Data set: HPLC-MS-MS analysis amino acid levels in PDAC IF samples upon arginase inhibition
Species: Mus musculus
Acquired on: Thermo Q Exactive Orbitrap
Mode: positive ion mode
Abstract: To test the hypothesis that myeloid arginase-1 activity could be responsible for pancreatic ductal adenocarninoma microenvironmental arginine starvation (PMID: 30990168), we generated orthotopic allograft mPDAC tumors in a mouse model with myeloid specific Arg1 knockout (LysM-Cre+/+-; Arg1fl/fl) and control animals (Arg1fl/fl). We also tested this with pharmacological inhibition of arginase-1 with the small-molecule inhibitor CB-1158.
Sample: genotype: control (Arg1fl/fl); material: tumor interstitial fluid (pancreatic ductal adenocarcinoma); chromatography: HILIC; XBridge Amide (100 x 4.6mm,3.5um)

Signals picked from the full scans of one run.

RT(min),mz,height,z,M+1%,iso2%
4.27,402.2691,9.0e4,-,-,-
4.27,329.3158,8.4e4,-,-,-
4.27,343.2953,8.3e4,-,-,-
4.27,305.1359,8.3e4,-,-,-
4.27,131.0814,7.4e4,-,-,-
4.27,422.3249,6.6e4,-,-,-
4.27,415.2767,6.4e4,-,-,-
4.27,440.3369,6.2e4,-,-,-
4.27,363.1783,6.0e4,-,-,-
4.27,352.2473,5.9e4,-,-,-
4.27,288.1601,5.4e4,-,-,-
4.27,333.1879,5.3e4,-,-,-
4.27,273.2285,5.3e4,-,-,-
4.27,299.1485,5.2e4,-,-,-
4.27,476.2526,5.1e4,-,-,-
4.27,452.3115,4.7e4,-,-,-
4.27,240.1495,4.6e4,-,-,-
4.27,240.0277,4.5e4,-,-,-
4.27,284.2946,4.4e4,-,-,-
4.27,444.3676,4.4e4,-,-,-
4.27,457.2830,3.6e4,-,-,-
4.30,240.0654,2.5e5,-,-,-
4.30,262.2013,1.9e5,-,-,-
4.30,497.2357,1.1e5,-,-,-
4.30,104.1069,8.4e4,-,-,-
4.30,263.0315,6.1e4,-,-,-
4.30,485.1816,6.0e4,-,-,-
4.30,337.1043,5.7e4,-,-,-
4.30,323.0398,5.0e4,-,-,-
4.30,155.1178,4.8e4,-,-,-
4.30,208.0750,3.9e4,-,-,-
4.32,297.9908,2.5e5,-,-,-
4.32,339.0172,2.5e5,-,-,-
4.32,183.0614,2.0e5,-,-,-
4.32,218.0334,1.6e5,-,-,-
4.32,98.9748,1.1e5,-,-,-
4.32,225.0719,9.4e4,-,-,-
4.32,226.0477,8.3e4,-,-,-
4.32,224.0878,6.1e4,-,-,-
4.32,156.9838,4.1e4,-,-,-
4.32,319.9816,4.1e4,-,-,-
4.32,75.0559,3.8e4,-,-,-
4.35,206.0774,2.5e5,-,-,-
4.35,158.0123,2.2e5,-,-,-
4.35,439.1698,1.2e5,-,-,-
4.35,198.0104,8.7e4,-,-,-
4.35,211.2730,7.6e4,-,-,-
4.35,184.0454,6.2e4,-,-,-
4.35,161.9927,5.1e4,-,-,-
4.35,106.0862,4.2e4,-,-,-
4.35,137.0457,4.0e4,-,-,-
4.37,203.2229,6.2e5,1,10,-
4.37,180.9784,2.3e5,-,-,-
4.37,376.9318,1.5e5,-,-,-
4.37,354.9408,1.1e5,-,-,-
4.37,181.0203,9.2e4,-,-,-
4.37,296.9272,9.0e4,-,-,-
4.37,112.1120,7.7e4,-,-,-
4.37,338.9668,7.1e4,-,-,-
4.37,379.9938,6.5e4,-,-,-
4.37,60.0640,6.1e4,-,-,-
4.37,260.0441,5.8e4,-,-,-
4.37,147.1622,5.7e4,-,-,-
4.37,420.9696,5.6e4,-,-,-
4.37,94.0620,5.0e4,-,-,-
4.37,175.0011,4.6e4,-,-,-
4.37,215.9314,4.4e4,-,-,-
4.37,304.0076,4.1e4,-,-,-
4.37,216.0276,3.9e4,-,-,-
4.37,288.3004,3.8e4,-,-,-
4.37,270.8847,3.7e4,-,-,-
4.37,352.8872,3.4e4,-,-,-
4.37,256.9732,3.3e4,-,-,-
4.37,245.0425,3.3e4,-,-,-
4.37,255.9893,2.6e4,-,-,-
4.39,278.9553,6.3e5,1,6,8
4.39,199.0011,5.5e5,1,4,-
4.39,294.9290,4.4e5,-,-,-
4.39,196.9522,4.0e5,-,-,-
4.39,202.1800,3.5e5,1,13,-
4.39,129.1386,3.3e5,-,-,-
4.39,262.9819,2.5e5,-,-,-
4.39,185.0212,2.4e5,-,-,-
4.39,360.9580,1.5e5,-,-,-
4.39,167.0484,1.4e5,-,-,-
4.39,139.0178,1.4e5,-,-,-
4.39,213.9343,1.2e5,-,-,-
4.39,239.9771,8.6e4,-,-,-
4.39,436.9437,7.6e4,-,-,-
4.39,182.0259,7.4e4,-,-,-
4.39,181.0366,6.5e4,-,-,-
4.39,254.9109,6.4e4,-,-,-
4.39,206.0274,6.1e4,-,-,-
4.39,183.0323,5.2e4,-,-,-
4.39,124.0239,4.8e4,-,-,-
4.39,238.9877,4.3e4,-,-,-
4.39,254.9609,4.1e4,-,-,-
4.39,395.9673,3.6e4,-,-,-
4.39,269.1357,3.2e4,-,-,-
4.39,154.2153,3.1e4,-,-,-
4.39,431.0974,3.0e4,-,-,-
4.39,89.1073,2.8e4,-,-,-
4.39,160.9014,2.8e4,-,-,-
4.42,199.9989,1.9e5,-,-,-
4.42,166.0513,1.0e5,-,-,-
4.42,197.9604,7.1e4,-,-,-
4.42,163.1328,6.9e4,-,-,-
4.42,344.9838,6.0e4,-,-,-
4.42,230.9165,4.7e4,-,-,-
4.42,148.0967,3.6e4,-,-,-
4.42,458.9350,3.1e4,-,-,-
4.42,152.0705,3.0e4,-,-,-
4.42,214.9427,2.8e4,-,-,-
4.44,186.9953,1.9e5,-,-,-
4.44,316.9198,6.7e4,-,-,-
4.44,214.9627,4.7e4,-,-,-
4.44,75.0571,4.5e4,-,-,-
4.44,121.9696,4.0e4,-,-,-
4.44,113.0709,3.4e4,-,-,-
4.44,78.9557,2.9e4,-,-,-
4.44,189.8900,2.7e4,-,-,-
4.47,218.9431,6.4e5,-,-,-
4.47,202.9691,4.2e5,-,-,-
4.47,200.9965,2.0e5,-,-,-
4.47,300.9459,9.8e4,-,-,-
4.47,220.9413,9.3e4,-,-,-
4.47,61.0286,6.4e4,-,-,-
4.47,215.2229,5.7e4,-,-,-
4.47,179.0352,3.7e4,-,-,-
4.47,204.9672,3.6e4,-,-,-
4.47,146.1175,3.5e4,-,-,-
4.47,261.1097,3.4e4,-,-,-
4.47,137.0708,3.3e4,-,-,-
4.47,150.1123,3.1e4,-,-,-
4.47,232.9137,3.0e4,-,-,-
4.49,234.9170,2.5e5,-,-,-
4.49,170.1288,1.4e5,-,-,-
4.49,122.9643,1.1e5,-,-,-
4.49,158.1651,8.6e4,-,-,-
4.52,157.1416,6.4e4,-,-,-
4.56,192.2307,6.3e4,-,-,-
4.56,241.0829,4.4e4,-,-,-
4.56,109.0760,4.4e4,-,-,-
4.56,217.0837,3.1e4,-,-,-
4.56,239.0912,2.5e4,-,-,-
4.56,76.0757,2.5e4,-,-,-
4.59,156.1382,6.4e5,-,-,-
4.59,158.1539,1.5e5,-,-,-
4.59,153.0900,1.5e5,-,-,-
4.59,379.1724,1.2e5,-,-,-
4.59,184.1806,1.1e5,-,-,-
4.59,284.9720,8.8e4,-,-,-
4.59,319.1724,6.5e4,-,-,-
4.59,236.9152,5.7e4,-,-,-
4.59,264.1804,3.2e4,-,-,-
4.59,289.1619,3.1e4,-,-,-
4.59,240.9532,3.1e4,-,-,-
4.59,89.0709,2.5e4,-,-,-
4.59,165.1022,2.5e4,-,-,-
4.59,257.9355,2.4e4,-,-,-
4.61,74.0600,3.4e5,-,-,-
4.61,75.0441,8.1e4,-,-,-
4.61,110.0713,4.6e4,-,-,-
4.61,112.0617,4.4e4,-,-,-
4.61,127.0726,3.4e4,-,-,-
4.61,96.0556,2.9e4,-,-,-
4.61,123.0916,2.8e4,-,-,-
4.61,308.0203,2.7e4,-,-,-
4.61,125.0821,2.5e4,-,-,-
4.64,124.0869,4.0e5,-,-,-
4.64,275.1462,6.6e4,-,-,-
4.64,170.8541,3.4e4,-,-,-
4.64,337.1446,3.2e4,-,-,-
4.64,111.0665,2.9e4,-,-,-
4.64,91.0520,2.7e4,-,-,-
4.66,82.9449,6.5e4,-,-,-
4.66,219.9462,3.1e4,-,-,-
4.66,332.3308,2.9e4,-,-,-
4.66,299.1484,2.8e4,-,-,-
4.66,186.1124,2.5e4,-,-,-
4.71,160.1160,4.1e4,-,-,-
4.71,330.1707,2.7e4,-,-,-
4.71,363.1985,2.6e4,-,-,-
4.71,245.1969,2.4e4,-,-,-
4.74,485.1641,3.0e5,1,23,42
4.74,191.0080,2.7e5,-,-,-
4.74,206.9819,2.3e5,-,-,-
4.74,114.0913,1.8e5,-,-,-
4.74,335.1462,1.2e5,-,-,-
4.74,290.1271,1.1e5,-,-,-
4.74,291.1201,1.1e5,-,-,-
4.74,314.2170,8.0e4,-,-,-
4.74,193.1562,5.5e4,-,-,-
4.74,369.2854,4.0e4,-,-,-
4.74,337.1043,3.2e4,-,-,-
4.74,418.2430,3.2e4,-,-,-
4.74,211.1051,3.0e4,-,-,-
4.74,192.1394,3.0e4,-,-,-
4.74,208.9797,3.0e4,-,-,-
4.74,198.1278,2.7e4,-,-,-
